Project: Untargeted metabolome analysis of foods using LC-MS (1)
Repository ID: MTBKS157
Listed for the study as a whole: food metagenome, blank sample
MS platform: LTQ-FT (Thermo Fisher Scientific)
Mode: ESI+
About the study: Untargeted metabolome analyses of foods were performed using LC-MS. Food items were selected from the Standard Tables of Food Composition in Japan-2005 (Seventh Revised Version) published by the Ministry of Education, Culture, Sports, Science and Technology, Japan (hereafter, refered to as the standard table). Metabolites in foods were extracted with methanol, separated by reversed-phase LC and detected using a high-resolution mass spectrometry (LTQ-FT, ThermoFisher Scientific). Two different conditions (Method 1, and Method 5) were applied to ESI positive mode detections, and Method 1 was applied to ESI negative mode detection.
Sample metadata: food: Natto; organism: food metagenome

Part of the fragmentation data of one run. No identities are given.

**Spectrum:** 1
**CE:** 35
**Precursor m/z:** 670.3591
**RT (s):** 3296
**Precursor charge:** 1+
peak_mz	relative abundance
245.104	2.0
261.099	4.4
263.198	61.1
363.238	4.4
408.123	14.7
410.305	100.0
505.278	7.4
555.260	2.6
652.304	10.0

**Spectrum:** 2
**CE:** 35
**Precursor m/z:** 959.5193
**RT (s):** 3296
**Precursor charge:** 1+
peak_mz	relative abundance
422.476	3.4
457.143	4.1
458.258	10.6
548.043	3.2
575.279	3.7
597.163	3.0
600.383	5.8
615.108	4.2
616.163	7.3
621.907	3.1
633.133	4.0
634.042	9.0
644.432	3.8
674.296	4.1
699.440	2.7
703.263	4.5
731.404	33.2
734.147	3.6
782.414	5.6
785.308	8.4
798.202	3.4
802.364	15.0
812.601	14.9
813.490	5.0
814.245	20.1
815.377	3.3
826.829	2.6
830.337	100.0
838.059	3.5
839.084	8.4
844.334	22.2
895.656	5.6
915.674	3.1
928.402	6.1
943.021	11.5
943.628	9.7

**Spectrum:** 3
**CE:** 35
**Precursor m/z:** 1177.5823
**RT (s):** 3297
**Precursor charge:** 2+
peak_mz	relative abundance
1773.370	4.8
1823.812	8.9
1829.500	5.8
1847.817	3.8
1858.627	5.9
1859.709	5.0
1870.350	5.8
1880.087	82.0
1917.174	5.6
1922.234	20.5
1925.822	4.9
1927.640	3.6
1930.238	7.1
1931.121	16.7
1932.082	13.2
1936.436	23.6
1938.186	47.8
1939.265	5.3
1946.613	7.7
1947.501	5.0
1949.276	14.1
1952.950	4.6
1958.812	9.7
1960.416	5.7
1961.958	3.8
1967.460	16.7
1968.589	15.6
1970.235	100.0
1972.614	5.2
1975.912	10.2
1978.265	39.7
1979.433	3.9
1994.521	3.5
1995.537	32.6
1998.442	17.2
1999.813	32.6

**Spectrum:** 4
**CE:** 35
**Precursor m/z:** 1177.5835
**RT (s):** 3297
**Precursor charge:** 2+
peak_mz	relative abundance
1807.624	18.2
1854.388	5.3
1864.901	4.9
1865.546	6.1
1868.187	4.2
1879.970	7.3
1882.002	6.9
1898.854	7.8
1904.142	5.2
1908.406	3.6
1915.522	5.1
1917.219	25.1
1921.848	96.7
1924.230	7.3
1928.692	4.2
1932.426	6.2
1934.966	11.9
1938.073	11.4
1945.102	39.9
1947.669	26.8
1950.258	20.6
1954.100	7.0
1958.002	10.2
1961.068	9.7
1965.891	4.6
1969.155	32.8
1970.952	22.6
1972.409	51.8
1973.068	7.3
1976.335	7.6
1977.379	12.4
1978.698	44.8
1981.637	4.3
1989.584	100.0
1995.876	47.8
1996.779	15.6

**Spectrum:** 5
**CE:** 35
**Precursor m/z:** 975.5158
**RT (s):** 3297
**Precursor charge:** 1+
peak_mz	relative abundance
356.174	12.2
371.214	77.8
403.449	28.0
464.269	33.2
596.067	21.4
615.311	100.0
621.235	15.2
628.350	14.9
680.534	17.0
685.194	8.7
693.787	37.1
709.558	8.7
711.349	24.8
718.937	9.4
723.515	11.8
728.559	17.1
730.433	73.7
731.565	17.7
739.718	14.4
740.856	18.4
742.549	12.2
753.492	34.7
789.916	8.8
810.241	31.6
838.975	33.3
841.801	13.9
844.363	48.2
867.002	60.8
869.574	29.0
905.899	98.1
914.730	74.9
930.014	29.7
939.796	14.9
956.963	32.4
962.005	40.6
967.554	13.1

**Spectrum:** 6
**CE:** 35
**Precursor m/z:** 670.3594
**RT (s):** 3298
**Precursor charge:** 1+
peak_mz	relative abundance
245.042	3.0
261.143	3.8
263.138	74.1
363.255	5.2
408.282	11.9
410.277	100.0
420.249	2.0
505.345	9.9
652.453	7.2

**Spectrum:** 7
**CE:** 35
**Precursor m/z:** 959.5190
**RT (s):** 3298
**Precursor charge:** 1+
peak_mz	relative abundance
439.958	2.3
548.401	2.6
600.311	7.4
629.010	5.2
644.231	5.1
664.186	2.0
673.238	4.1
674.176	3.7
688.491	3.0
703.202	2.4
725.922	3.0
731.405	40.4
734.342	4.1
768.513	3.2
786.561	2.1
798.809	7.5
802.399	7.4
826.670	3.4
830.429	100.0
844.313	18.4
845.059	2.2
848.739	2.5
856.258	2.1
873.687	2.4
895.233	2.3
898.509	3.6
909.925	3.2
932.292	5.2
933.398	2.1
943.296	20.0

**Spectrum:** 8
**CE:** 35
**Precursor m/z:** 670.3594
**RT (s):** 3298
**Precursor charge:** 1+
peak_mz	relative abundance
245.195	3.4
261.079	3.6
263.137	75.2
264.172	7.0
363.253	4.4
408.208	16.3
410.215	100.0
411.291	18.8
505.194	8.6
652.308	9.3
653.449	3.9

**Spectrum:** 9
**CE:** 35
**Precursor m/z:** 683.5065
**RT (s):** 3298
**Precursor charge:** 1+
peak_mz	relative abundance
326.166	6.1
411.234	4.4
439.207	34.0
453.308	6.1
524.387	10.8
552.383	100.0
665.505	20.4

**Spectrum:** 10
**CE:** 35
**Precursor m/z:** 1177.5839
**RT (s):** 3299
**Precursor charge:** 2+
peak_mz	relative abundance
1721.639	7.7
1776.604	7.8
1783.824	9.5
1797.128	10.5
1860.001	8.5
1862.777	11.8
1868.131	37.5
1890.243	7.9
1903.653	11.6
1906.664	13.5
1914.972	4.9
1917.462	21.9
1919.465	24.6
1932.477	12.8
1933.767	49.1
1934.999	15.4
1935.741	26.2
1936.445	19.5
1941.602	55.1
1943.741	11.1
1948.462	7.5
1954.879	22.5
1958.885	22.1
1962.058	43.1
1967.821	8.9
1968.597	45.2
1973.667	55.4
1978.379	100.0
1985.368	24.2
1987.934	28.4
1990.818	8.6
1992.212	17.0
1994.268	20.4
1995.592	19.7
1998.939	61.6
1999.778	8.2

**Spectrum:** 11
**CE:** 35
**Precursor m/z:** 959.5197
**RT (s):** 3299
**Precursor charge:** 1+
peak_mz	relative abundance
428.416	2.2
572.038	5.8
600.363	7.0
603.411	3.3
669.299	3.1
674.268	5.6
683.547	2.8
689.885	2.4
699.397	3.1
703.383	3.0
713.489	4.6
731.406	26.6
734.323	2.1
750.922	2.7
782.106	6.9
782.831	4.0
785.367	5.6
795.754	4.1
802.482	16.8
805.431	2.4
812.592	12.2
826.269	2.4
830.331	100.0
838.921	3.8
844.495	4.7
866.755	3.4
895.755	3.9
915.315	2.3
928.681	4.6
943.561	14.7

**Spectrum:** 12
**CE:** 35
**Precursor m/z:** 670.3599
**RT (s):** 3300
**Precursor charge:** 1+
peak_mz	relative abundance
245.071	3.0
261.147	3.7
263.109	74.6
264.181	7.0
363.179	5.3
408.225	13.9
410.196	100.0
411.307	16.2
505.210	8.0
506.421	2.3
652.280	6.6
653.330	4.6

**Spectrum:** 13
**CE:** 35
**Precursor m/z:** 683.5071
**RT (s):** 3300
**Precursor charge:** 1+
peak_mz	relative abundance
226.976	2.1
326.108	4.9
340.184	2.0
358.323	2.8
411.372	4.9
439.229	37.0
453.394	4.5
524.360	10.7
552.309	100.0
566.438	3.4
665.419	22.2

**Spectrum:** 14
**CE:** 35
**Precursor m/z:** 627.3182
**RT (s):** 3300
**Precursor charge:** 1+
peak_mz	relative abundance
190.137	9.4
263.184	92.8
271.127	2.0
319.215	3.3
337.220	50.3
347.085	23.1
365.124	100.0
382.221	3.0
410.308	12.4
461.663	3.2
495.272	6.0
496.302	2.5
608.361	2.6
609.216	11.2

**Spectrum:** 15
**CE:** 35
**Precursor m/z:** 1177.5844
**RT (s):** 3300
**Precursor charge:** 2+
peak_mz	relative abundance
1800.993	6.7
1831.430	10.7
1833.378	29.4
1847.506	7.8
1850.606	27.9
1863.517	9.7
1867.763	69.3
1872.755	34.3
1881.921	6.9
1898.420	6.9
1902.840	8.9
1915.789	45.5
1918.523	7.3
1928.521	78.8
1933.860	22.7
1937.367	10.6
1945.075	9.6
1949.251	31.0
1952.159	6.2
1955.387	30.3
1958.601	17.6
1963.120	27.9
1965.603	15.0
1966.255	90.2
1967.469	15.9
1968.669	16.0
1971.631	35.8
1972.595	13.0
1976.371	85.5
1979.933	93.6
1981.141	17.4
1983.831	8.8
1986.326	32.0
1987.300	100.0
1989.165	91.7
1995.133	10.3

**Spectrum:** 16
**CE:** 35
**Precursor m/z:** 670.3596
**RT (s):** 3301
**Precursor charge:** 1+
peak_mz	relative abundance
245.171	2.6
261.018	2.6
263.157	67.2
264.191	7.9
363.178	4.3
408.198	11.8
409.338	5.1
410.269	100.0
411.248	17.8
477.259	2.5
505.271	7.7
506.330	2.4
652.316	7.3
653.449	3.5

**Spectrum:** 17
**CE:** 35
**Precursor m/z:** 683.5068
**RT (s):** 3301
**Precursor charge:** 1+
peak_mz	relative abundance
326.117	5.9
358.153	3.6
411.376	4.6
439.307	39.2
453.297	6.9
507.439	2.2
524.338	11.4
552.288	100.0
566.289	3.4
665.479	19.6

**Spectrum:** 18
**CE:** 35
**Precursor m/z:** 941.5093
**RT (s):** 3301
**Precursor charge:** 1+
peak_mz	relative abundance
340.097	33.1
352.047	22.3
523.213	63.3
546.563	21.3
555.525	52.8
611.224	12.8
616.143	10.5
629.332	34.7
646.382	29.9
652.491	41.8
679.772	20.7
709.341	15.5
719.293	18.5
739.408	9.1
741.287	100.0
798.645	44.6
809.384	53.1
810.487	33.9
822.584	71.2
825.759	20.1
865.855	18.1
891.174	40.1
923.626	69.9
924.316	10.1

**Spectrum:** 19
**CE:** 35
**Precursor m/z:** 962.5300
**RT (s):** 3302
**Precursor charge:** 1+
peak_mz	relative abundance
440.975	7.5
453.118	3.4
496.320	5.1
548.307	4.1
549.156	6.9
556.290	5.2
573.629	4.0
601.276	8.7
604.417	11.3
644.335	3.7
704.539	5.7
717.438	5.2
718.208	3.6
728.271	4.4
731.415	6.8
732.351	28.1
736.381	5.2
742.544	3.4
760.568	4.5
782.884	5.6
783.974	5.1
786.450	7.4
803.211	12.4
812.020	6.4
812.664	4.3
822.004	6.9
830.310	14.9
831.442	100.0
845.594	6.8
846.999	7.4
870.412	8.3
904.388	8.3
944.364	27.8
946.947	10.1
948.200	4.9
951.468	9.7

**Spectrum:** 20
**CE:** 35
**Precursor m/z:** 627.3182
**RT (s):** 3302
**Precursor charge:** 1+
peak_mz	relative abundance
189.979	7.0
263.146	90.5
319.225	4.4
337.151	44.2
347.130	17.7
365.108	100.0
410.264	6.1
462.046	8.2
608.678	3.5
609.312	14.2

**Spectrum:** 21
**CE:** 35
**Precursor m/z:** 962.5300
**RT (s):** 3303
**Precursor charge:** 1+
peak_mz	relative abundance
549.310	3.0
599.941	4.8
601.284	6.8
643.588	2.8
644.470	5.2
684.520	2.4
698.535	2.5
731.293	4.6
732.405	14.1
736.752	2.5
746.373	3.1
749.390	2.3
756.472	4.1
760.291	3.0
776.761	2.2
802.302	3.9
803.408	15.3
812.324	7.8
813.321	9.0
831.211	100.0
839.925	5.9
844.716	8.5
845.549	4.9
847.732	2.2
855.454	4.9
865.181	3.3
879.309	2.1
886.896	3.6
889.408	6.0
900.604	2.8
905.105	4.3
929.073	3.3
933.179	3.7
936.272	9.1
944.298	17.1
944.985	3.2

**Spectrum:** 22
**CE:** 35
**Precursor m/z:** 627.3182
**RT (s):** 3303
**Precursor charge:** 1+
peak_mz	relative abundance
190.044	6.6
263.188	89.9
285.193	2.1
319.174	3.7
337.148	39.2
347.207	18.7
365.169	100.0
410.370	6.9
461.358	2.2
462.226	5.3
495.177	5.9
608.591	2.3
609.320	5.9

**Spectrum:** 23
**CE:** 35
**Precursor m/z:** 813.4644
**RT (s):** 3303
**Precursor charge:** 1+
peak_mz	relative abundance
235.246	9.1
249.085	8.2
273.102	26.6
295.221	6.9
377.375	14.2
381.177	18.2
393.264	8.8
415.744	9.9
421.393	28.8
439.228	71.5
439.856	12.9
447.355	14.8
457.217	71.7
505.449	9.5
534.331	6.9
567.562	21.8
579.492	8.3
584.805	8.7
587.353	7.8
597.371	53.3
599.534	10.8
614.301	12.1
615.339	72.6
632.911	33.9
647.480	8.8
654.408	12.1
666.151	8.8
667.323	15.6
697.271	100.0
698.378	16.4
700.910	10.8
712.457	16.4
771.061	29.2
777.330	22.1
795.236	13.1
804.992	26.9

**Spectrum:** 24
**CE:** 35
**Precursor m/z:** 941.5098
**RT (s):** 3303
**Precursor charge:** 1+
peak_mz	relative abundance
327.896	50.8
458.516	27.1
494.443	57.4
579.354	46.1
587.088	60.0
613.390	35.3
644.747	26.1
658.309	65.5
669.814	16.9
724.032	25.3
761.560	100.0
811.626	30.0
817.575	35.2
826.196	32.8
909.999	21.7

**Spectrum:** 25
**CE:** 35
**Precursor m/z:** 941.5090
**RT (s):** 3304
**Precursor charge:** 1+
peak_mz	relative abundance
433.475	14.6
531.484	35.4
543.570	13.4
576.131	23.9
624.393	27.0
632.265	41.9
635.354	19.3
642.486	19.4
659.430	15.9
662.469	15.1
665.264	22.0
673.973	15.1
696.224	43.4
696.865	43.6
697.697	12.5
701.364	47.5
713.725	24.2
739.828	15.0
758.138	36.4
760.507	16.5
768.586	15.8
776.654	23.5
779.266	34.1
793.084	21.9
801.521	36.0
809.611	28.7
818.438	15.3
823.628	12.5
824.847	21.3
826.493	44.5
858.313	26.5
877.362	21.3
883.737	77.1
903.878	19.2
906.564	22.3
923.659	100.0

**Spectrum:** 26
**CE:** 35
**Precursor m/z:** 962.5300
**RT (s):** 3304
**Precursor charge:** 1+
peak_mz	relative abundance
601.182	9.0
604.466	4.3
629.186	3.7
674.318	4.8
683.052	3.8
698.247	6.6
702.061	4.4
725.595	5.1
726.585	6.6
729.339	4.2
731.636	14.8
732.429	27.9
735.564	7.1
736.627	4.2
756.443	6.6
769.568	6.6
784.032	5.0
790.450	5.7
802.473	9.1
803.274	6.6
812.718	3.9
813.594	9.9
822.825	6.1
830.340	31.1
831.363	100.0
832.281	4.7
839.827	4.3
849.975	5.0
875.179	4.0
879.703	3.8
880.494	6.0
887.462	3.8
904.423	4.1
929.824	3.8
942.784	14.9
944.440	22.2

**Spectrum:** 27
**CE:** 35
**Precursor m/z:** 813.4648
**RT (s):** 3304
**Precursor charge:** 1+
peak_mz	relative abundance
326.168	16.2
381.392	13.9
402.214	6.8
421.432	12.8
423.811	6.6
427.151	7.7
439.344	95.0
450.048	6.5
457.320	88.9
463.178	6.9
472.297	10.7
525.963	7.9
552.368	9.6
568.299	21.5
569.178	12.1
579.421	14.2
584.449	7.1
586.278	14.2
597.380	68.9
615.280	100.0
625.118	7.4
633.174	23.3
635.176	14.5
665.694	10.1
666.638	8.0
672.932	8.3
677.221	10.2
681.328	22.0
682.303	39.7
697.445	56.7
698.305	18.4
724.427	7.1
738.443	14.2
762.038	12.4
792.585	8.0
795.226	30.1

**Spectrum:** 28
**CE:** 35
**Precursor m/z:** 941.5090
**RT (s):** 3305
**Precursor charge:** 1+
peak_mz	relative abundance
262.193	13.5
288.287	52.9
316.152	11.3
436.517	19.5
459.725	29.8
504.356	31.2
566.201	38.5
598.709	17.1
599.508	9.2
605.563	17.7
616.704	21.5
630.331	18.6
633.402	29.0
649.847	28.2
675.457	12.8
678.488	32.7
697.628	39.8
714.654	30.2
716.981	38.2
730.402	19.0
744.548	84.8
755.447	28.9
793.431	12.1
796.607	34.0
810.900	17.9
811.716	42.4
819.951	100.0
825.321	13.8
835.771	28.9
865.444	16.4
886.966	36.1
892.441	13.5
905.727	23.1
919.360	18.8
923.512	37.5
924.245	13.0

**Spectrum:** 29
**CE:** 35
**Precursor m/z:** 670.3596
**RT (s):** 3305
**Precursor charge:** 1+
peak_mz	relative abundance
245.107	3.0
261.087	4.4
262.203	4.2
263.100	76.5
264.177	72.5
265.225	11.5
360.091	2.2
363.371	4.6
364.355	3.4
408.144	12.0
409.160	23.6
410.218	76.2
411.221	100.0
412.216	38.2
421.231	2.6
443.295	3.8
506.372	13.8
507.357	17.6
525.925	2.4
541.479	3.0
554.644	6.7
558.283	2.1
582.198	4.2
637.395	3.5
653.438	13.8
654.489	10.8

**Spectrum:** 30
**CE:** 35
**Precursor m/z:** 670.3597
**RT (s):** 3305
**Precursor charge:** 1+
peak_mz	relative abundance
261.159	4.7
263.153	57.9
264.166	46.5
265.184	14.5
362.874	2.5
364.334	2.3
408.260	10.0
409.232	18.8
410.246	56.1
411.215	100.0
412.254	35.4
479.394	2.2
505.214	3.0
506.205	5.4
507.247	8.7
554.590	6.2
555.614	3.0
634.108	2.9
649.874	3.2
653.329	8.4
654.394	5.2
655.513	2.2
664.533	2.7

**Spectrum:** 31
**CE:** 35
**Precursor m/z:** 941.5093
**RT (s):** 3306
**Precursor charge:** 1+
peak_mz	relative abundance
361.372	30.9
373.145	10.8
488.974	26.5
506.469	100.0
546.196	31.0
549.526	60.0
575.095	13.5
600.528	10.9
601.332	21.0
615.662	16.9
616.458	49.8
621.054	10.1
641.559	32.5
653.445	78.7
658.984	42.6
663.335	29.5
678.584	19.5
698.604	17.1
704.629	22.3
748.830	18.4
755.039	33.4
765.366	10.8
767.390	34.3
781.435	25.5
793.735	23.7
811.053	47.3
811.837	33.7
817.617	19.4
819.892	48.0
829.538	63.4
845.714	63.5
856.255	20.9
861.651	48.4
866.963	47.1
906.572	51.9
924.341	79.2

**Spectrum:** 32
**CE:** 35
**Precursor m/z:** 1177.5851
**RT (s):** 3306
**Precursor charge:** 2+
peak_mz	relative abundance
1299.891	7.1
1854.011	14.8
1864.217	9.4
1871.710	6.8
1875.487	12.0
1879.238	6.8
1880.828	56.7
1882.247	7.9
1910.648	9.7
1912.023	54.5
1914.956	7.8
1918.534	94.3
1926.744	100.0
1934.616	13.0
1937.284	55.0
1945.604	83.6
1947.504	15.9
1952.456	13.9
1956.855	25.6
1965.070	10.7
1967.314	10.9
1968.557	11.9
1971.169	10.5
1972.753	21.7
1975.431	11.5
1977.342	18.2
1980.152	42.5
1981.677	31.0
1983.307	7.9
1985.102	67.3
1988.325	19.4
1989.280	43.5
1993.791	17.2
1995.085	17.0
1997.040	44.7
1999.871	10.9

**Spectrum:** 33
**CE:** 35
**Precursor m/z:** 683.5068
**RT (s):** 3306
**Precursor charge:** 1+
peak_mz	relative abundance
227.101	2.4
326.131	3.9
358.189	4.2
411.333	5.0
412.232	2.0
439.208	32.6
440.354	20.1
453.284	5.0
454.367	3.4
472.412	2.4
507.354	2.2
524.304	8.9
525.433	6.1
552.330	100.0
553.323	64.7
566.516	3.3
567.359	3.9
665.413	12.9
666.472	17.3

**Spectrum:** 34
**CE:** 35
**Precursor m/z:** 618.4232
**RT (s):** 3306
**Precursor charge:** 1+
peak_mz	relative abundance
227.019	11.4
233.128	3.4
261.139	13.3
279.164	3.1
295.133	5.1
329.295	3.9
338.293	2.4
340.201	35.8
358.290	2.5
374.168	25.9
392.159	10.6
408.463	2.1
425.384	17.3
442.271	3.7
453.196	62.5
459.191	32.6
487.225	100.0
503.130	3.6
572.397	5.4
573.200	2.2
574.431	2.8
600.293	34.4

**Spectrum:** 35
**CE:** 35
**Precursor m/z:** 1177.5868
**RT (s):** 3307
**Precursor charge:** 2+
peak_mz	relative abundance
1055.021	2.2
1101.408	3.0
1778.568	2.2
1820.456	2.0
1849.531	22.0
1861.056	13.4
1863.939	5.9
1865.285	2.5
1876.056	2.9
1878.774	20.1
1913.942	2.1
1921.728	14.6
1930.221	19.6
1936.218	2.8
1939.840	7.7
1950.241	10.7
1957.348	9.5
1958.250	8.7
1960.937	12.9
1964.287	48.8
1966.850	3.7
1968.581	32.6
1972.118	44.0
1973.183	9.8
1975.128	16.8
1977.356	2.8
1978.263	41.6
1980.548	15.9
1985.443	4.4
1987.040	10.0
1987.951	11.8
1991.025	10.8
1992.110	31.3
1996.613	100.0
1997.873	33.4

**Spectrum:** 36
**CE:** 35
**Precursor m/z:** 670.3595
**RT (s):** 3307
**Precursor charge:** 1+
peak_mz	relative abundance
246.066	6.7
263.180	95.8
264.236	75.4
265.012	24.3
313.112	7.2
361.997	7.2
370.142	5.4
376.296	6.5
385.692	6.9
393.432	8.2
409.070	9.8
410.253	100.0
411.365	99.6
412.318	88.3
426.010	14.7
439.759	5.3
468.291	20.2
479.201	15.6
506.320	10.6
507.214	30.3
526.280	5.8
537.249	7.3
541.013	23.6
544.502	6.8
554.454	96.8
555.485	31.6
569.092	11.1
581.934	5.8
597.423	10.7
601.258	16.7
606.374	29.7
623.861	20.2
628.165	10.5
653.465	19.5
654.323	36.1
655.533	61.3

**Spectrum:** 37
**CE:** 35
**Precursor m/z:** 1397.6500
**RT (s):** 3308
peak_mz	relative abundance
541.864	7.9
553.034	51.7
732.277	25.9
735.561	44.2
743.145	66.1
771.744	48.6
785.572	13.7
884.466	51.7
921.206	21.0
1014.769	22.5
1016.051	19.6
1032.626	31.6
1048.529	12.5
1084.415	24.4
1123.127	17.5
1132.491	54.5
1134.105	87.7
1216.871	37.3
1249.984	45.5
1279.695	28.2
1308.937	41.1
1330.040	65.9
1340.683	39.9
1363.680	16.1
1378.772	100.0

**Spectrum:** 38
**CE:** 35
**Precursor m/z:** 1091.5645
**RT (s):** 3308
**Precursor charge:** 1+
peak_mz	relative abundance
327.949	40.8
330.047	30.3
504.316	51.2
533.334	20.2
599.218	16.5
609.441	16.5
701.742	15.2
756.209	17.9
766.209	12.2
785.565	19.1
795.940	19.3
800.420	14.5
810.287	14.4
815.647	26.9
825.930	14.6
829.164	12.2
832.006	71.2
845.308	15.9
850.470	17.3
855.589	28.3
857.413	15.6
863.242	26.4
886.341	23.5
889.506	45.7
899.071	14.3
905.013	76.2
908.303	19.9
941.711	53.1
942.472	12.2
947.172	49.9
953.898	31.8
958.530	31.8
961.585	36.8
1005.797	33.7
1032.540	100.0
1073.510	64.5

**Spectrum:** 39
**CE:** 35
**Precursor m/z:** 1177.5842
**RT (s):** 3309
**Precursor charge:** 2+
peak_mz	relative abundance
1067.537	3.8
1162.233	4.9
1303.775	4.8
1654.136	24.7
1794.629	4.8
1840.945	12.9
1845.262	17.2
1858.766	10.8
1870.892	5.4
1872.936	18.1
1878.360	6.8
1888.147	9.8
1894.747	6.9
1901.062	5.7
1908.570	23.9
1916.493	3.7
1923.107	10.7
1925.252	33.3
1931.084	21.4
1932.164	23.0
1934.090	33.2
1935.542	23.8
1936.453	12.3
1943.098	9.0
1954.355	5.7
1955.107	5.6
1958.646	49.5
1962.450	8.9
1968.141	41.7
1974.776	23.4
1980.078	5.0
1981.383	9.0
1985.834	77.4
1989.102	3.5
1991.097	32.9
1998.216	100.0

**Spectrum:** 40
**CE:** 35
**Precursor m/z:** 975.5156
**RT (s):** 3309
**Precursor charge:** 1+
peak_mz	relative abundance
400.485	21.4
422.368	26.7
439.293	26.0
541.326	47.4
586.278	23.0
616.397	60.5
623.967	22.4
633.605	33.1
649.409	27.7
719.731	37.6
754.763	40.2
769.130	33.4
772.813	26.5
776.330	25.9
783.507	47.3
798.133	39.7
800.344	31.7
802.383	24.3
813.252	26.6
817.767	42.8
827.359	57.3
844.517	55.2
845.363	100.0
861.186	56.8
880.665	40.6
882.021	75.8
887.510	42.0
894.652	29.6
898.011	44.4
931.714	31.7
938.190	95.8
938.865	25.3
943.290	49.1
946.217	23.3
956.727	21.1
957.927	69.4
